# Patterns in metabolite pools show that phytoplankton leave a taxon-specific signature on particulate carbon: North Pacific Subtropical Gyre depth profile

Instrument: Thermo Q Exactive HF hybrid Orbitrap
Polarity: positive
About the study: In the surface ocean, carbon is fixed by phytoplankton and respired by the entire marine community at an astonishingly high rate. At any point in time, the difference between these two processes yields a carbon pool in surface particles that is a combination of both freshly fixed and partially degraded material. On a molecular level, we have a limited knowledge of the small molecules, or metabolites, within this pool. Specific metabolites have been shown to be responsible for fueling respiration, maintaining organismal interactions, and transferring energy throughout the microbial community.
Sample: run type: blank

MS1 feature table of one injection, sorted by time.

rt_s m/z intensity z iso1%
19 144.066 5.9e4 - -
19 172.170 5.7e4 - -
19 185.024 5.5e4 - -
19 213.149 5.4e4 - -
19 153.102 4.9e4 - -
19 436.343 4.9e4 - -
19 184.072 4.8e4 - -
19 155.093 1.6e5 - -
20 158.093 3.0e5 - -
20 194.118 2.1e5 - -
20 131.045 1.4e5 - -
20 105.034 5.2e4 - -
21 116.082 3.1e5 - -
21 155.991 9.0e4 - -
21 123.049 7.2e4 - -
21 180.045 7.0e4 - -
21 135.077 2.4e5 - -
21 104.035 1.4e5 - -
21 177.087 6.8e4 - -
21 111.040 3.7e5 - -
21 239.149 4.6e4 - -
22 188.564 9.4e4 - -
23 171.102 8.6e4 - -
23 102.533 5.3e4 - -
23 231.116 3.4e5 - -
23 180.160 2.6e5 - -
23 102.075 1.5e5 - -
23 183.989 1.2e5 - -
24 133.097 4.2e5 - -
24 127.106 1.4e5 - -
24 174.124 1.2e5 - -
24 92.071 6.2e4 - -
24 160.072 5.6e4 - -
24 143.101 5.5e4 - -
25 515.414 5.5e4 - -
26 230.085 5.5e5 - -
26 216.096 1.9e5 - -
26 104.046 6.4e4 - -
26 159.102 6.2e4 - -
26 173.117 4.8e4 - -
26 171.102 9.3e4 - -
26 136.062 5.0e5 - -
26 127.039 2.2e5 - -
26 118.087 1.5e5 - -
26 128.071 1.3e5 - -
26 126.055 1.1e5 - -
26 138.055 4.6e4 - -
28 101.108 8.5e4 - -
28 91.059 6.0e4 - -
29 133.061 2.9e5 - -
29 199.119 8.0e4 - -
29 129.122 6.7e4 - -
29 115.123 6.2e4 - -
30 132.085 2.0e5 - -
30 176.103 7.5e4 - -
30 118.098 7.1e4 - -
30 171.088 5.4e4 - -
30 104.071 4.4e5 - -
30 106.050 2.4e5 - -
30 157.061 5.0e4 - -
31 116.002 1.2e5 - -
31 104.031 7.4e4 - -
31 92.035 1.0e5 - -
31 211.003 9.0e4 - -
32 132.066 1.8e5 - -
32 259.148 1.6e5 - -
32 171.102 8.9e4 - -
32 175.072 8.7e4 - -
33 149.092 1.1e5 - -
33 130.069 7.2e4 - -
33 134.081 5.2e4 - -
33 143.040 1.6e5 - -
33 163.072 2.0e5 - -
33 91.051 1.6e5 - -
33 126.972 1.3e5 - -
33 145.035 1.1e5 - -
33 158.003 1.1e5 - -
33 120.024 7.2e4 - -
33 130.008 5.3e4 - -
34 167.999 1.8e5 - -
34 118.123 6.6e4 - -
35 139.982 9.6e4 - -
35 218.975 5.3e5 - -
35 164.067 4.1e5 - -
35 141.051 3.8e5 - -
35 128.020 1.8e5 - -
35 180.073 1.7e5 - -
35 244.024 5.3e5 - -
35 260.002 3.8e5 - -
35 221.008 2.5e5 - -
35 276.965 2.3e5 - -
35 292.942 2.3e5 - -
35 275.974 1.6e5 - -
35 308.915 1.4e5 - -
35 236.985 1.2e5 - -
35 366.910 1.1e5 - -
35 349.941 7.0e4 - -
35 423.909 6.1e4 - -
35 271.227 5.7e4 - -
35 497.876 5.5e4 - -
35 299.258 4.8e4 - -
36 195.088 2.7e5 - -
36 171.102 1.0e5 - -
36 185.117 8.2e4 - -
36 169.086 8.0e4 - -
36 200.173 6.7e4 - -
36 197.117 4.8e4 - -
36 216.096 1.6e5 - -
36 248.022 1.5e5 - -
36 236.948 1.1e5 - -
36 133.028 1.0e5 - -
36 213.185 8.9e4 - -
36 331.907 6.9e4 - -
36 274.122 6.7e4 - -
36 199.133 5.4e4 - -
36 381.874 5.1e4 - -
36 273.127 1.0e5 - -
36 277.974 9.7e4 - -
36 251.950 7.7e4 - -
36 219.174 6.8e4 - -
37 195.123 2.0e5 - -
37 252.977 2.0e5 - -
37 155.070 7.3e4 - -
37 227.201 6.8e4 - -
37 455.838 5.4e4 - -
37 211.170 5.2e4 - -
37 248.051 5.2e4 - -
37 98.985 3.6e5 - -
37 195.013 3.3e5 - -
38 129.988 5.1e5 - -
38 133.983 3.7e5 - -
38 216.995 3.6e5 - -
38 118.972 2.1e5 - -
38 604.790 3.3e5 - -
38 466.740 3.2e5 - -
38 398.752 2.8e5 - -
38 238.977 2.8e5 - -
38 534.727 2.8e5 - -
38 456.711 2.7e5 - -
38 464.743 2.5e5 - -
38 524.699 2.4e5 - -
38 396.755 2.4e5 - -
38 458.708 1.7e5 - -
38 400.749 1.3e5 - -
38 454.714 1.2e5 - -
38 582.657 1.6e5 - -
38 526.696 1.5e5 - -
38 584.654 1.2e5 - -
38 514.670 1.2e5 - -
38 303.864 9.2e4 - -
39 378.729 5.5e5 - -
39 860.459 4.8e5 - -
39 688.580 4.8e5 - -
39 850.431 4.7e5 - -
39 778.449 4.6e5 - -
39 786.437 4.3e5 - -
39 726.481 4.2e5 - -
39 602.576 4.1e5 - -
39 724.485 4.0e5 - -
39 722.488 4.0e5 - -
39 852.428 3.9e5 - -
39 848.433 3.6e5 - -
39 796.466 3.5e5 - -
39 862.456 3.4e5 - -
39 738.508 3.2e5 - -
39 680.549 3.1e5 - -
39 320.771 3.1e5 - -
39 670.563 3.1e5 - -
39 612.561 2.9e5 - -
39 270.844 2.8e5 - -
39 767.508 2.6e5 - -
39 670.520 2.5e5 - -
39 856.465 2.5e5 - -
39 854.425 2.4e5 - -
39 554.603 2.4e5 - -
39 765.511 2.4e5 - -
39 720.490 2.3e5 - -
39 202.856 2.3e5 - -
39 179.933 2.2e5 - -
39 622.590 2.0e5 - -
39 728.522 1.9e5 - -
39 124.037 1.6e5 - -
39 181.930 1.5e5 - -
39 272.866 5.6e5 - -
39 804.498 5.5e5 - -
39 746.539 5.4e5 - -
39 798.507 5.3e5 - -
39 858.462 5.2e5 - -
39 868.491 5.0e5 - -
39 808.535 4.9e5 - -
39 630.622 4.7e5 - -
39 446.717 4.4e5 - -
39 870.488 4.3e5 - -
39 572.663 4.2e5 - -
39 680.592 4.1e5 - -
39 330.824 3.8e5 - -
39 814.527 3.6e5 - -
39 388.783 3.1e5 - -
39 866.494 2.6e5 - -
39 806.495 2.5e5 - -
39 872.485 2.5e5 - -
39 796.508 2.1e5 - -
39 186.956 1.7e5 - -
39 690.577 1.5e5 - -
39 632.619 1.2e5 - -
39 138.053 1.1e5 - -
39 764.600 5.5e5 - -
39 822.558 5.4e5 - -
39 706.641 5.3e5 - -
39 214.907 4.9e5 - -
39 700.650 4.8e5 - -
39 880.517 4.6e5 - -
39 878.520 4.1e5 - -
39 756.568 4.1e5 - -
39 876.523 4.0e5 - -
39 698.609 3.7e5 - -
39 690.621 3.6e5 - -
39 514.705 3.4e5 - -
39 748.579 3.4e5 - -
39 134.967 3.3e5 - -
39 238.068 3.3e5 - -
39 758.608 3.2e5 - -
39 276.896 2.9e5 - -
39 824.555 2.7e5 - -
39 640.651 2.5e5 - -
39 136.073 2.3e5 - -
39 766.597 2.2e5 - -
39 890.545 1.9e5 - -
39 456.746 1.8e5 - -
39 816.567 1.8e5 - -
39 882.514 1.8e5 - -
39 183.099 1.7e5 - -
39 121.975 1.4e5 - -
40 838.622 5.4e5 - -
40 828.593 5.4e5 - -
40 648.682 5.4e5 - -
40 840.619 5.3e5 - -
40 774.629 5.2e5 - -
40 282.895 5.2e5 - -
40 716.670 4.6e5 - -
40 464.777 4.4e5 - -
40 590.724 4.3e5 - -
40 768.637 4.0e5 - -
40 832.587 3.3e5 - -
40 338.831 2.7e5 - -
40 340.853 2.6e5 - -
40 171.063 2.4e5 - -
40 408.841 2.2e5 - -
40 221.151 1.3e5 - -
40 218.936 5.4e5 - -
40 350.882 2.6e5 - -
40 174.011 1.9e5 - -
40 150.014 1.5e5 - -
40 193.120 1.4e5 - -
40 201.038 5.1e5 - -
40 153.064 4.3e5 - -
40 157.084 4.1e5 - -
40 179.056 4.1e5 - -
40 93.074 3.8e5 - -
40 144.063 3.8e5 - -
40 165.089 1.8e5 - -
41 688.817 4.8e5 - -
41 591.855 4.4e5 - -
41 360.911 4.3e5 - -
41 224.936 3.8e5 - -
41 428.899 3.8e5 - -
41 239.162 3.7e5 - -
41 304.059 2.9e5 - -
41 496.886 2.6e5 - -
41 179.068 2.2e5 - -
41 726.829 5.5e5 - -
41 709.826 5.2e5 - -
41 602.853 4.7e5 - -
41 756.805 3.8e5 - -
41 824.791 3.6e5 - -
41 806.817 2.9e5 - -
41 672.352 2.7e5 - -
41 193.084 2.2e5 - -
41 898.799 2.2e5 - -
41 372.047 2.2e5 - -
41 199.991 2.0e5 - -
41 128.954 1.6e5 - -
41 816.844 5.4e5 - -
41 609.378 5.1e5 - -
41 592.860 4.9e5 - -
41 348.878 4.8e5 - -
41 484.852 4.6e5 - -
41 169.046 4.6e5 - -
41 416.865 4.2e5 - -
41 100.025 4.1e5 - -
41 280.890 4.1e5 - -
41 110.009 4.0e5 - -
41 552.841 3.8e5 - -
41 210.906 3.8e5 - -
41 414.270 3.7e5 - -
41 177.996 3.5e5 - -
41 94.546 3.3e5 - -
41 207.099 1.6e5 - -
42 307.954 5.4e5 - -
42 813.340 5.2e5 - -
42 237.925 4.5e5 - -
42 864.811 4.4e5 - -
42 793.816 4.4e5 - -
42 694.841 4.3e5 - -
42 626.854 4.2e5 - -
42 623.846 3.9e5 - -
42 606.370 3.8e5 - -
42 224.928 3.7e5 - -
42 157.047 3.2e5 - -
42 695.839 3.1e5 - -
42 627.850 2.9e5 - -
42 759.854 2.7e5 - -
42 575.384 2.6e5 - -
42 652.850 2.6e5 - -
42 775.808 2.5e5 - -
42 884.831 2.5e5 - -
42 686.845 2.4e5 - -
42 201.073 2.4e5 - -
42 571.846 2.3e5 - -
42 222.637 2.3e5 - -
42 94.547 2.3e5 - -
42 446.888 2.3e5 - -
42 756.846 2.2e5 - -
42 688.859 2.1e5 - -
42 675.855 2.1e5 - -
42 720.839 2.1e5 - -
42 861.802 1.8e5 - -
42 195.099 1.7e5 - -
42 237.146 1.6e5 - -
42 167.068 1.6e5 - -
42 844.326 5.4e5 - -
42 795.818 5.3e5 - -
42 193.131 4.7e5 - -
42 640.364 4.3e5 - -
42 829.813 4.3e5 - -
42 727.831 4.1e5 - -
42 129.052 4.0e5 - -
42 878.320 4.0e5 2 68
42 773.330 3.8e5 - -
42 731.343 3.6e5 - -
42 875.311 3.4e5 1 50
42 705.342 3.3e5 - -
42 739.336 3.1e5 - -
42 567.391 3.1e5 - -
42 841.317 3.0e5 - -
42 657.873 3.0e5 - -
42 378.900 2.9e5 - -
42 235.000 2.6e5 - -
42 790.840 2.5e5 - -
42 267.978 2.5e5 - -
42 405.969 2.4e5 - -
42 473.956 2.4e5 - -
42 113.036 2.2e5 - -
42 401.937 2.1e5 - -
42 607.867 2.1e5 - -
42 637.355 2.0e5 - -
42 564.383 1.7e5 - -
42 734.351 5.4e5 2 54
42 132.003 5.1e5 - -
42 805.347 5.0e5 - -
42 529.887 4.9e5 - -
42 802.339 4.9e5 - -
42 601.385 4.8e5 - -
42 771.353 4.8e5 - -
42 873.334 4.5e5 - -
42 130.134 4.4e5 - -
42 269.994 4.4e5 - -
42 265.963 4.2e5 - -
42 217.105 3.9e5 - -
42 839.340 3.8e5 - -
42 881.328 3.8e5 - -
42 870.327 3.7e5 - -
42 598.376 3.5e5 - -
42 428.890 3.2e5 - -
42 833.324 2.9e5 - -
42 863.806 2.9e5 - -
42 181.084 2.4e5 - -
42 199.094 2.0e5 - -
42 310.913 2.0e5 - -
42 836.332 5.4e5 - -
42 360.903 3.1e5 - -
42 663.355 3.1e5 - -
43 172.095 4.8e5 - -
43 659.844 4.0e5 - -
43 129.988 2.4e5 - -
43 205.009 2.3e5 - -
43 156.042 1.5e5 - -
43 300.916 3.7e5 - -
43 259.946 3.4e5 - -
43 391.919 3.4e5 - -
43 435.871 2.9e5 - -
43 327.933 2.7e5 - -
43 503.858 2.5e5 - -
43 93.074 2.2e5 - -
43 237.964 2.2e5 - -
43 612.814 2.0e5 - -
43 223.019 1.5e5 - -
43 678.797 5.5e5 - -
43 257.977 5.3e5 - -
43 280.967 5.2e5 - -
